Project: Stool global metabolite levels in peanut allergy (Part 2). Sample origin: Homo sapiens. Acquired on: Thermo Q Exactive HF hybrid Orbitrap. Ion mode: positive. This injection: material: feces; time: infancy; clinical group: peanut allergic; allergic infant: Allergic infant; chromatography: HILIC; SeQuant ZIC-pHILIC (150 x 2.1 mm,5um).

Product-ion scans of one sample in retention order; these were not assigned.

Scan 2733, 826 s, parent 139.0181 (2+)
56.9657 100
58.9305 11
70.6894 12
71.4325 12
74.5605 13
77.7427 11
77.8142 17
77.8265 11
77.8318 15
77.8735 13
77.9209 14
77.9490 11
81.3087 11
85.0735 16
96.2184 14
121.7762 12
145.6351 11
150.9383 11

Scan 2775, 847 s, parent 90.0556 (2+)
68.2351 10
68.2633 11
68.2737 12
71.1105 11
71.1472 13
72.0816 100
74.1671 17
74.1990 11
77.3980 10
77.4250 19
77.4587 11
77.4714 11
77.9400 10
80.9023 11
80.9438 10
84.6250 12
84.6728 13
90.0557 29

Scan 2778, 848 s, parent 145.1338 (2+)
57.0346 3
72.0816 49
77.8178 4
77.8418 4
77.8475 3
86.0608 5
128.1072 100
145.1337 32

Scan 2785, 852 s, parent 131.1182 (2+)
71.4961 4
74.5237 4
74.5280 5
74.5725 4
77.7678 4
77.8041 6
77.8087 3
77.8377 5
77.8516 4
81.3522 4
85.0060 4
85.0394 4
85.0781 5
85.0943 3
86.0606 5
89.0415 3
114.0918 100
131.1190 5

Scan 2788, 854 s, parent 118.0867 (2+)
55.0552 15
72.0816 100
101.0605 11
107.8736 3
118.0869 8

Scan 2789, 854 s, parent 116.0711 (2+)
70.0660 100
116.0711 28

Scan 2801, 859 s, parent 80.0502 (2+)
53.0395 1
80.0503 100

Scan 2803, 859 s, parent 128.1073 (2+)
55.0552 6
57.0344 6
72.0816 11
74.0608 7
76.6240 2
76.6480 3
76.6527 2
80.0671 2
82.0659 3
83.7477 2
83.7748 3
86.0608 22
87.6879 2
87.7171 2
91.9127 2
91.9446 2
106.6359 2
128.1073 100

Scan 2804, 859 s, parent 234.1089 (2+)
74.0722 13
85.0406 5
102.0667 100
127.0507 6
144.9927 10
234.1084 25

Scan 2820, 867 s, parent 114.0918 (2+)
57.0344 2
68.0503 1
69.0707 4
70.7008 1
74.2485 1
74.3229 1
77.5097 2
77.5332 1
77.6155 1
79.0549 5
80.9904 1
84.7118 1
86.0606 6
92.9726 1
96.0814 4
102.4962 1
107.8836 1
114.0918 100

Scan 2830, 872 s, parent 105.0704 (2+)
53.0395 3
71.4365 1
74.5892 1
77.0393 3
77.8049 1
77.8578 1
77.8673 1
77.9071 1
77.9358 1
79.0550 23
81.3666 1
85.0363 1
95.0498 9
96.2229 1
103.0548 18
105.0704 100
121.7787 1

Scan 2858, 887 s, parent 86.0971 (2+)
60.2854 1
65.7005 1
65.7872 1
65.8378 1
68.3193 1
68.4105 1
69.0707 10
70.9833 1
74.3582 2
77.4496 1
77.5250 1
77.5293 1
77.5717 1
77.6468 1
80.9938 1
86.0971 100
88.1225 1
